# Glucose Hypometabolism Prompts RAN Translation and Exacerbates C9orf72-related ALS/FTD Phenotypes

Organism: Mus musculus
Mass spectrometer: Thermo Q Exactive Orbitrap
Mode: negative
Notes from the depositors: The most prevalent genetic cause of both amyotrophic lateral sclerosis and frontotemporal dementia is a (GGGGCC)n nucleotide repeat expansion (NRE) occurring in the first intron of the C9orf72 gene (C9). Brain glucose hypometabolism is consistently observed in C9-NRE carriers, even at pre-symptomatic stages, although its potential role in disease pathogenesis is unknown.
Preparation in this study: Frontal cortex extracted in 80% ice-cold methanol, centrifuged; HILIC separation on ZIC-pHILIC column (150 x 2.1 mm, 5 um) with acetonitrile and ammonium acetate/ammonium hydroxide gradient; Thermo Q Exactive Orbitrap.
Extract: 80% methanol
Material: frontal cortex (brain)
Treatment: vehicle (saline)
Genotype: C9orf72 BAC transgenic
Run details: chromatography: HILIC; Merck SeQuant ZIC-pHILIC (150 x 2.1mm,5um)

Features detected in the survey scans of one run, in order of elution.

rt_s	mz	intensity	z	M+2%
26	119.031	2.1e4	-	-
27	119.031	2.3e4	-	-
30	127.004	5.0e4	-	-
41	105.019	8.1e4	-	-
42	125.900	2.3e4	-	-
52	125.900	2.7e4	-	-
56	119.031	2.2e4	-	-
60	105.019	8.2e4	-	-
63	125.900	2.5e4	-	-
68	125.900	2.4e4	-	-
72	128.031	2.6e4	-	-
72	119.031	2.2e4	-	-
74	119.040	2.4e4	-	-
75	125.900	2.4e4	-	-
81	127.004	4.6e4	-	-
81	119.031	2.4e4	-	-
86	135.031	3.7e4	-	-
89	119.031	2.3e4	-	-
100	125.900	2.8e4	-	-
100	119.031	2.6e4	-	-
101	128.031	2.6e4	-	-
107	127.004	4.4e4	-	-
109	125.900	2.5e4	-	-
116	434.266	1.7e5	1	-
116	374.245	1.1e5	1	-
116	313.079	3.4e4	-	-
117	127.004	4.4e4	-	-
117	125.900	2.8e4	-	-
120	119.030	3.1e4	-	-
120	128.031	2.7e4	-	-
121	172.830	1.2e5	1	36
121	239.060	9.6e4	-	-
123	114.936	9.0e4	-	-
123	282.948	2.2e4	-	-
124	425.276	3.0e4	-	-
124	369.980	2.3e4	-	-
125	211.134	2.8e4	-	-
127	223.028	2.1e4	-	-
128	367.234	3.9e4	-	-
128	125.900	2.4e4	-	-
129	229.089	2.2e4	-	-
130	239.129	1.8e5	1	-
130	274.980	1.0e5	-	-
130	127.004	5.0e4	-	-
132	233.046	2.1e5	-	-
132	165.041	8.2e4	-	-
132	225.062	5.2e4	-	-
132	309.192	3.4e4	-	-
133	128.039	5.7e4	-	-
134	383.229	8.2e4	1	-
136	293.176	9.5e4	1	-
136	166.018	5.7e4	-	-
138	105.019	8.8e4	-	-
141	244.138	3.2e4	-	-
141	201.150	2.7e4	-	-
144	125.900	3.4e4	-	-
144	255.010	2.3e4	-	-
145	187.134	3.8e4	-	-
145	325.186	3.2e4	-	-
145	170.979	2.2e4	-	-
148	162.982	9.4e4	-	-
148	118.993	2.5e4	-	-
149	319.133	2.8e4	-	-
149	227.042	2.7e4	-	-
150	135.031	3.6e4	-	-
150	215.129	3.0e4	-	-
152	229.144	4.5e4	-	-
152	351.218	4.3e4	-	-
152	217.145	2.4e4	-	-
153	150.056	5.9e4	-	-
153	144.045	4.7e4	-	-
154	173.118	1.4e5	1	-
154	321.044	2.7e4	-	-
156	148.062	5.5e4	-	-
156	199.134	2.2e4	-	-
158	329.191	7.0e4	1	-
160	199.043	8.3e4	-	-
160	125.900	2.9e4	-	-
161	201.113	4.7e4	-	-
164	127.004	4.6e4	-	-
164	203.129	2.7e4	-	-
165	122.061	4.3e4	-	-
165	202.091	2.2e4	-	-
168	159.103	1.3e5	1	-
168	187.007	1.2e5	-	-
168	277.123	1.1e5	1	-
168	135.031	3.9e4	-	-
168	125.900	2.4e4	-	-
169	239.033	1.4e5	-	-
169	213.026	7.0e4	-	-
169	315.175	3.5e4	-	-
169	136.077	2.5e4	-	-
170	114.936	8.6e4	-	-
170	119.031	2.6e4	-	-
170	128.031	2.4e4	-	-
172	127.004	4.7e4	-	-
172	163.077	2.4e4	-	-
173	374.176	2.5e4	-	-
174	242.176	1.8e5	-	-
174	303.138	7.9e4	-	-
174	222.081	5.0e4	-	-
174	168.103	3.4e4	-	-
174	243.171	3.2e4	-	-
174	185.118	3.1e4	-	-
174	201.150	2.8e4	-	-
174	353.234	2.4e4	-	-
174	175.025	2.3e4	-	-
174	125.097	2.3e4	-	-
176	171.103	2.4e5	1	-
176	129.092	1.0e5	-	-
176	241.073	8.7e4	1	-
176	187.098	6.4e4	-	-
176	189.113	4.6e4	-	-
176	144.992	4.4e4	-	-
176	348.149	2.4e4	-	-
176	167.119	2.2e4	-	-
177	321.095	2.0e5	1	-
177	145.087	1.5e5	1	-
177	369.228	3.7e4	-	-
177	175.098	2.6e4	-	-
177	183.103	2.2e4	-	-
178	188.039	2.9e4	-	-
178	228.160	2.3e4	-	-
180	326.111	2.2e4	-	-
181	125.900	3.5e4	-	-
181	148.040	3.1e4	-	-
181	119.031	3.0e4	-	-
183	185.028	8.9e4	-	-
183	119.031	2.7e4	-	-
184	223.020	6.2e4	-	-
188	155.071	7.7e4	-	-
188	199.061	6.5e4	-	-
188	207.012	6.3e4	1	-
188	286.974	2.3e4	-	-
192	211.010	1.2e5	-	-
192	183.066	2.1e4	-	-
193	220.945	2.8e4	-	-
194	135.031	5.0e4	-	-
196	135.971	2.6e5	-	-
196	356.104	6.5e4	-	-
196	118.970	3.7e4	-	-
197	182.046	3.1e5	1	-
197	210.963	3.6e4	-	-
197	96.988	2.5e4	-	-
197	145.014	2.5e4	-	-
198	94.981	2.4e5	-	-
198	228.983	5.6e4	-	-
198	165.056	5.5e4	-	-
198	101.002	4.7e4	-	-
198	234.981	3.4e4	-	-
199	122.022	5.3e4	-	-
199	125.900	4.9e4	-	-
199	170.944	4.7e4	-	-
199	214.833	2.7e4	-	-
201	172.991	1.0e5	-	-
201	285.032	9.3e4	-	-
201	264.934	4.9e4	-	-
201	201.918	4.5e4	-	-
202	197.963	1.1e5	-	-
202	152.978	1.1e5	-	-
202	127.004	5.2e4	-	-
202	276.992	3.4e4	-	-
202	193.108	3.1e4	-	-
203	355.076	3.9e4	-	-
203	132.868	3.4e4	-	-
204	130.039	3.2e4	-	-
204	80.012	2.6e4	-	-
206	112.992	2.5e5	-	-
206	169.062	3.3e4	-	-
206	102.028	2.5e4	-	-
207	185.082	4.8e4	-	-
207	125.045	2.2e4	-	-
208	354.105	1.1e5	1	-
208	181.062	1.1e5	-	-
208	143.991	3.7e4	-	-
208	139.040	2.8e4	-	-
208	109.030	2.4e4	-	-
209	271.057	6.8e4	-	-
209	113.024	4.8e4	-	-
209	112.964	3.1e4	-	-
209	119.069	2.3e4	-	-
209	179.046	2.2e4	-	-
211	287.002	9.8e4	1	-
211	266.090	3.4e4	-	-
212	160.897	1.2e5	-	-
212	162.894	1.1e5	-	-
212	113.003	4.5e4	-	-
212	164.891	4.2e4	-	-
213	118.904	2.1e5	-	-
213	302.108	2.8e4	-	-
213	96.988	2.3e4	-	-
213	242.087	2.2e4	-	-
214	116.907	2.1e5	-	-
214	120.901	7.6e4	-	-
214	222.897	3.7e4	-	-
214	125.900	3.5e4	-	-
214	280.957	2.9e4	-	-
214	135.020	2.6e4	-	-
214	220.945	2.2e4	-	-
216	224.894	3.7e4	-	-
